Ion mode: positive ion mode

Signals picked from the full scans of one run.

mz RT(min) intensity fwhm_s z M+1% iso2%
454.428 14.97 3.0e1 5 - - -
113.518 14.97 1.7e1 4 - - -
142.995 14.98 3.9e1 9 - - -
185.993 14.98 3.0e1 4 - - -
546.505 14.99 6.4e1 5 - - -
480.460 14.99 5.7e1 8 - - -
525.520 14.99 4.7e1 4 - - -
581.651 14.99 3.0e1 5 - - -
632.622 15.00 6.0e1 6 - - -
646.642 15.00 4.7e1 5 - - -
511.512 15.00 4.3e1 3 - - -
740.676 15.00 2.0e1 7 - - -
523.522 15.01 5.6e1 4 - - -
676.685 15.01 4.4e1 4 - - -
516.467 15.01 2.2e1 7 - - -
140.994 15.02 8.4e1 4 - - -
614.568 15.02 4.2e1 3 - - -
146.991 15.02 2.8e1 6 - - -
482.469 15.03 7.0e1 4 - - -
101.009 15.03 2.3e1 3 - - -
508.502 15.03 9.4e1 3 - - -
584.594 15.03 4.2e1 4 - - -
492.457 15.04 4.9e1 4 - - -
478.441 15.04 3.5e1 7 - - -
195.998 15.04 2.1e1 9 - - -
534.515 15.05 9.4e1 5 - - -
496.498 15.05 8.2e1 3 - - -
533.521 15.05 4.4e1 5 - - -
114.018 15.05 3.6e1 4 - - -
592.605 15.06 8.8e1 4 - - -
513.523 15.06 3.8e1 5 - - -
704.698 15.06 3.1e1 3 - - -
756.659 15.06 2.8e1 5 - - -
140.999 15.07 9.4e1 7 - - -
609.611 15.07 4.4e1 4 - - -
158.978 15.07 2.9e1 8 - - -
587.516 15.07 2.6e1 6 - - -
494.483 15.08 7.3e1 4 - - -
608.622 15.09 8.5e1 6 - - -
498.511 15.09 7.0e1 7 - - -
469.471 15.09 3.0e1 4 - - -
636.635 15.09 6.8e1 4 - - -
586.534 15.09 4.7e1 4 - - -
109.528 15.09 1.2e1 3 - - -
542.540 15.10 5.2e1 4 - - -
154.975 15.10 3.2e1 3 - - -
532.488 15.11 8.5e1 12 - - -
634.634 15.11 7.1e1 7 - - -
101.511 15.11 4.0e1 3 - - -
558.506 15.12 4.9e1 5 - - -
156.993 15.12 1.8e1 8 - - -
599.506 15.12 1.7e1 5 - - -
492.475 15.14 4.8e1 4 - - -
114.021 15.14 4.6e1 5 - - -
624.647 15.14 6.4e1 4 - - -
115.968 15.14 2.7e1 10 - - -
739.729 15.14 1.5e1 4 - - -
639.628 15.15 3.0e1 5 - - -
113.967 15.15 2.5e1 3 - - -
574.537 15.16 9.4e1 6 - - -
144.989 15.16 8.5e1 10 - - -
492.448 15.16 4.5e1 4 - - -
623.641 15.16 4.2e1 4 - - -
568.581 15.17 8.4e1 5 - - -
484.487 15.18 7.2e1 2 - - -
146.990 15.18 3.9e1 4 - - -
539.546 15.19 6.1e1 5 - - -
642.591 15.19 3.8e1 4 - - -
103.964 15.20 2.3e1 8 - - -
187.987 15.20 2.0e1 7 - - -
144.983 15.20 7.7e1 4 - - -
660.661 15.20 7.0e1 5 - - -
569.588 15.20 4.1e1 4 - - -
525.534 15.21 6.2e1 10 - - -
243.893 15.21 5.4e1 3 - - -
504.433 15.21 3.2e1 5 - - -
635.639 15.22 4.1e1 4 - - -
520.500 15.23 9.8e1 2 - - -
482.466 15.23 8.5e1 4 - - -
560.536 15.24 8.9e1 3 - - -
600.556 15.24 6.8e1 5 - - -
589.555 15.24 4.9e1 5 - - -
111.280 15.24 3.5e1 6 - - -
649.640 15.25 4.4e1 4 - - -
647.646 15.25 3.7e1 2 - - -
512.532 15.25 8.1e1 8 - - -
696.650 15.25 2.0e1 6 - - -
616.579 15.26 8.4e1 4 - - -
546.512 15.26 8.3e1 3 - - -
100.015 15.26 6.7e1 23 - - -
579.596 15.26 6.0e1 8 - - -
101.011 15.26 3.2e1 7 - - -
284.914 15.27 4.5e1 4 - - -
656.623 15.27 4.4e1 6 - - -
568.589 15.28 9.7e1 7 1 48 -
466.439 15.28 4.2e1 5 - - -
709.727 15.28 2.1e1 5 - - -
111.283 15.28 2.0e1 4 - - -
699.649 15.28 1.5e1 5 - - -
496.498 15.29 9.8e1 5 - - -
646.627 15.29 6.7e1 7 - - -
587.515 15.29 2.9e1 8 - - -
532.494 15.31 7.7e1 4 - - -
427.299 15.31 6.3e1 5 - - -
145.958 15.31 4.3e1 3 - - -
681.696 15.31 2.2e1 5 - - -
588.552 15.31 9.9e1 4 - - -
101.514 15.31 4.0e1 4 - - -
582.593 15.32 9.3e1 6 - - -
658.638 15.32 7.1e1 3 - - -
518.471 15.33 6.5e1 5 - - -
468.473 15.33 5.7e1 6 - - -
500.515 15.33 4.7e1 7 - - -
644.622 15.34 7.4e1 6 - - -
716.713 15.34 3.6e1 5 - - -
456.454 15.34 3.2e1 7 - - -
115.968 15.34 2.4e1 4 - - -
560.526 15.35 9.9e1 6 - - -
144.990 15.35 8.5e1 9 - - -
617.600 15.35 3.9e1 5 - - -
665.636 15.35 2.9e1 4 - - -
442.441 15.35 2.5e1 3 - - -
572.529 15.36 8.4e1 9 - - -
614.544 15.36 5.2e1 8 - - -
645.637 15.36 4.5e1 5 - - -
649.710 15.36 3.1e1 4 - - -
443.351 15.36 2.2e1 4 - - -
667.571 15.36 1.7e1 3 - - -
546.504 15.36 9.8e1 6 - - -
584.559 15.36 5.4e1 5 - - -
756.591 15.36 4.4e1 4 - - -
146.983 15.36 3.6e1 3 - - -
154.976 15.36 2.3e1 5 - - -
589.531 15.37 4.1e1 5 - - -
158.970 15.38 3.3e1 3 - - -
579.582 15.39 7.7e1 3 - - -
740.705 15.39 2.9e1 4 - - -
635.621 15.40 5.3e1 6 - - -
100.015 15.40 4.9e1 13 - - -
698.679 15.40 2.9e1 5 - - -
188.992 15.40 2.2e1 5 - - -
630.609 15.41 9.0e1 10 - - -
701.709 15.41 2.8e1 3 - - -
113.525 15.41 1.9e1 4 - - -
413.303 15.42 2.8e1 4 - - -
452.411 15.42 2.1e1 3 - - -
638.641 15.43 9.8e1 4 - - -
101.017 15.43 3.1e1 8 - - -
733.740 15.44 1.6e1 5 - - -
600.569 15.45 9.2e1 3 - - -
642.606 15.45 6.2e1 7 - - -
704.698 15.45 4.8e1 2 - - -
611.601 15.45 4.5e1 6 - - -
114.019 15.45 3.3e1 6 - - -
687.670 15.45 2.5e1 4 - - -
421.325 15.45 1.7e1 5 - - -
605.596 15.46 8.1e1 8 - - -
544.513 15.46 6.5e1 3 - - -
690.682 15.46 6.3e1 6 - - -
617.580 15.46 5.2e1 5 - - -
545.480 15.46 3.1e1 6 - - -
532.502 15.47 1.0e2 6 - - -
692.703 15.47 5.6e1 5 - - -
541.562 15.47 6.5e1 5 - - -
539.547 15.48 9.1e1 11 - - -
573.518 15.48 5.6e1 4 - - -
561.527 15.49 6.6e1 4 - - -
467.422 15.49 2.0e1 3 - - -
546.506 15.50 8.9e1 4 - - -
144.987 15.50 8.5e1 11 - - -
630.619 15.50 8.0e1 5 - - -
674.673 15.50 7.1e1 5 - - -
637.650 15.51 7.1e1 4 - - -
544.498 15.51 5.8e1 4 - - -
662.666 15.52 9.6e1 17 - - -
146.984 15.52 4.6e1 6 - - -
660.666 15.53 8.6e1 4 - - -
583.594 15.53 4.6e1 3 - - -
611.577 15.53 3.3e1 4 - - -
139.994 15.53 9.5e1 17 - - -
113.021 15.53 8.6e1 23 - - -
586.544 15.53 8.4e1 5 - - -
692.689 15.53 6.9e1 3 - - -
665.670 15.54 5.0e1 9 - - -
499.511 15.54 4.4e1 5 - - -
732.784 15.54 2.4e1 4 - - -
715.681 15.55 3.4e1 4 - - -
595.605 15.56 7.8e1 7 - - -
506.481 15.56 7.2e1 6 - - -
718.700 15.56 4.2e1 4 - - -
101.014 15.56 2.4e1 4 - - -
369.292 15.56 2.3e1 7 - - -
546.514 15.57 1.0e2 3 - - -
565.557 15.57 9.2e1 9 - - -
666.681 15.57 7.4e1 6 - - -
570.578 15.57 7.1e1 3 - - -
651.672 15.57 6.4e1 4 - - -
697.670 15.58 2.0e1 3 - - -
636.630 15.59 1.0e2 4 - - -
581.601 15.59 8.5e1 5 - - -
670.640 15.59 6.1e1 7 - - -
511.508 15.59 5.8e1 7 - - -
557.476 15.59 2.3e1 4 - - -
102.092 15.59 1.7e1 3 - - -
589.559 15.60 8.6e1 6 - - -
655.662 15.60 4.1e1 5 - - -
619.611 15.61 9.3e1 5 - - -
490.460 15.61 3.2e1 4 - - -
103.959 15.61 2.4e1 16 - - -
385.343 15.63 5.7e1 6 - - -
549.531 15.64 7.6e1 7 - - -
518.480 15.64 6.3e1 5 - - -
478.419 15.64 3.1e1 5 - - -
495.480 15.64 4.4e1 4 - - -
427.343 15.64 2.7e1 4 - - -
760.778 15.64 2.2e1 3 - - -
547.509 15.65 5.3e1 6 - - -
720.745 15.65 3.4e1 2 - - -
102.088 15.65 3.1e1 5 - - -
750.678 15.65 2.1e1 8 - - -
598.589 15.66 8.1e1 9 - - -
674.673 15.67 7.5e1 5 - - -
656.622 15.67 7.1e1 3 - - -
587.542 15.67 5.7e1 6 - - -
497.478 15.67 3.2e1 5 - - -
530.458 15.68 4.7e1 5 - - -
628.590 15.69 8.5e1 7 - - -
146.985 15.69 4.0e1 4 - - -
756.548 15.69 2.6e1 4 - - -
660.646 15.69 9.9e1 4 - - -
143.965 15.69 8.6e1 5 - - -
539.529 15.69 7.4e1 4 - - -
561.550 15.69 5.6e1 3 - - -
603.574 15.70 8.2e1 4 - - -
470.471 15.70 5.3e1 4 - - -
559.529 15.70 3.8e1 4 - - -
669.661 15.70 3.2e1 5 - - -
492.469 15.71 4.8e1 2 - - -
528.561 15.72 6.4e1 3 - - -
141.002 15.73 6.6e1 7 - - -
521.478 15.73 4.8e1 6 - - -
498.515 15.74 9.4e1 10 - - -
537.539 15.74 7.5e1 8 - - -
690.656 15.74 5.3e1 3 - - -
513.523 15.74 4.3e1 5 - - -
551.552 15.75 9.4e1 7 - - -
626.617 15.75 6.9e1 5 - - -
643.604 15.75 5.1e1 4 - - -
146.990 15.75 4.1e1 6 - - -
605.603 15.75 8.8e1 4 - - -
144.989 15.75 8.6e1 8 - - -
637.654 15.75 7.8e1 5 - - -
661.662 15.75 6.7e1 5 - - -
663.658 15.75 6.4e1 7 - - -
485.503 15.75 2.2e1 3 - - -
517.445 15.75 2.0e1 5 - - -
494.471 15.76 8.6e1 5 - - -
139.988 15.76 5.3e1 4 - - -
649.644 15.77 8.2e1 5 - - -
143.968 15.77 8.0e1 7 - - -
265.971 15.77 2.6e1 5 - - -
700.701 15.78 5.6e1 4 - - -
701.678 15.78 3.3e1 3 - - -
673.630 15.80 5.0e1 9 - - -
100.019 15.80 3.3e1 2 - - -
782.564 15.80 2.4e1 3 - - -
584.605 15.80 5.8e1 5 - - -
677.696 15.80 5.2e1 4 - - -
102.093 15.80 2.5e1 7 - - -
223.997 15.81 7.4e1 4 - - -
145.952 15.81 2.4e1 3 - - -
515.407 15.81 2.0e1 5 - - -
679.690 15.82 4.9e1 5 - - -
655.623 15.82 4.6e1 3 - - -
621.623 15.83 9.4e1 10 - - -
158.969 15.83 4.9e1 5 - - -
483.462 15.83 3.2e1 4 - - -
607.598 15.84 9.1e1 5 - - -
539.526 15.84 8.4e1 5 - - -
535.511 15.84 6.3e1 3 - - -
139.996 15.84 5.4e1 6 - - -
480.470 15.84 5.1e1 6 - - -
454.444 15.84 2.7e1 5 - - -
586.547 15.85 8.5e1 4 - - -
575.555 15.85 6.6e1 3 - - -
681.684 15.85 3.7e1 7 - - -
683.656 15.85 3.2e1 4 - - -
716.704 15.86 5.4e1 4 - - -
546.487 15.87 7.8e1 4 - - -
506.479 15.88 7.1e1 11 - - -
533.482 15.88 4.4e1 8 - - -
114.021 15.88 1.5e1 6 - - -
600.562 15.89 9.6e1 6 - - -
494.479 15.89 8.4e1 10 - - -
556.560 15.89 7.3e1 9 - - -
544.503 15.89 6.7e1 5 - - -
226.959 15.89 6.6e1 5 - - -
528.556 15.89 6.3e1 8 - - -
466.445 15.89 3.2e1 3 - - -
768.746 15.89 1.9e1 4 - - -
674.665 15.90 9.7e1 4 - - -
496.503 15.90 9.5e1 4 - - -
551.544 15.90 9.1e1 3 - - -
672.655 15.90 9.1e1 7 - - -
642.597 15.90 8.4e1 4 - - -
146.987 15.90 5.5e1 7 - - -
140.996 15.90 4.9e1 13 - - -
720.753 15.90 4.7e1 5 - - -
513.536 15.90 4.6e1 4 - - -
587.541 15.91 5.8e1 8 - - -
627.652 15.91 3.8e1 5 - - -
499.515 15.91 3.7e1 5 - - -
468.459 15.91 3.6e1 3 - - -
656.619 15.91 8.2e1 5 - - -
678.675 15.91 8.1e1 3 - - -
100.015 15.91 2.3e1 3 - - -
144.989 15.92 9.5e1 15 - - -
680.689 15.92 7.4e1 6 - - -
532.486 15.92 7.1e1 5 - - -
112.523 15.92 4.4e1 9 - - -
139.991 15.92 4.2e1 3 - - -
539.531 15.93 1.0e2 4 - - -
614.552 15.93 9.2e1 5 - - -
663.711 15.93 3.6e1 4 - - -
285.304 15.93 2.5e1 3 - - -
113.020 15.94 4.3e1 20 - - -
669.617 15.94 3.7e1 5 - - -
103.963 15.95 2.5e1 5 - - -
672.643 15.96 9.5e1 5 - - -
485.353 15.96 2.6e1 4 - - -
223.988 15.96 5.3e1 4 - - -
533.487 15.96 4.4e1 3 - - -
746.726 15.96 4.1e1 7 - - -
284.299 15.97 9.1e1 6 - - -
629.582 15.97 5.4e1 4 - - -
158.972 15.98 5.5e1 4 - - -
513.523 15.98 5.2e1 7 - - -
577.549 15.99 1.0e2 7 - - -
496.501 15.99 1.0e2 8 - - -
508.498 15.99 9.8e1 9 - - -
129.990 15.99 2.2e1 10 - - -
727.717 16.00 2.5e1 5 - - -
102.093 16.00 2.1e1 8 - - -
539.551 16.01 9.8e1 5 - - -
468.462 16.01 4.6e1 4 - - -
623.630 16.02 9.3e1 3 - - -
586.543 16.02 8.1e1 7 - - -
139.989 16.02 4.0e1 4 - - -
141.965 16.02 7.0e1 4 - - -
521.500 16.03 5.3e1 4 - - -
533.479 16.03 4.9e1 4 - - -
471.330 16.03 2.4e1 6 - - -
146.983 16.04 4.2e1 5 - - -
430.940 16.04 4.2e1 5 - - -
735.744 16.04 2.6e1 7 - - -
226.961 16.05 9.9e1 7 - - -
553.558 16.05 9.2e1 3 - - -
734.750 16.05 4.6e1 6 - - -
457.332 16.05 1.7e1 6 - - -
692.708 16.06 7.7e1 5 - - -
647.636 16.07 7.2e1 9 - - -
694.712 16.07 6.5e1 4 - - -
686.674 16.07 8.5e1 7 - - -
496.488 16.07 8.5e1 4 - - -
656.611 16.08 6.9e1 2 - - -
186.988 16.08 5.9e1 3 - - -
384.343 16.08 3.4e1 4 - - -
715.696 16.08 2.9e1 5 - - -
143.962 16.09 5.0e1 7 - - -
544.562 16.09 2.6e1 4 - - -
103.956 16.09 2.0e1 7 - - -
702.692 16.10 7.4e1 6 - - -
663.664 16.10 6.5e1 4 - - -
659.636 16.10 5.8e1 3 - - -
111.524 16.10 4.6e1 4 - - -
766.777 16.10 2.4e1 5 - - -
494.478 16.11 7.1e1 10 - - -
427.318 16.11 3.5e1 5 - - -
158.970 16.12 6.8e1 4 - - -
745.738 16.12 2.9e1 5 - - -
136.022 16.12 1.9e1 4 - - -
482.471 16.13 6.2e1 4 - - -
572.522 16.13 7.3e1 5 - - -
535.497 16.13 6.2e1 8 - - -
186.982 16.13 5.4e1 5 - - -
701.702 16.13 4.8e1 4 - - -
621.602 16.14 1.0e2 4 - - -
629.590 16.14 6.8e1 3 - - -
521.479 16.14 5.8e1 6 - - -
684.650 16.14 5.6e1 3 - - -
657.587 16.14 3.9e1 5 - - -
146.986 16.15 4.4e1 6 - - -
549.518 16.16 7.0e1 9 - - -
511.501 16.16 5.0e1 4 - - -
589.553 16.17 8.3e1 3 - - -
714.688 16.17 5.7e1 5 - - -
500.524 16.17 5.0e1 5 - - -
495.453 16.17 3.5e1 7 - - -
496.484 16.18 9.7e1 4 - - -
656.622 16.18 7.8e1 3 - - -
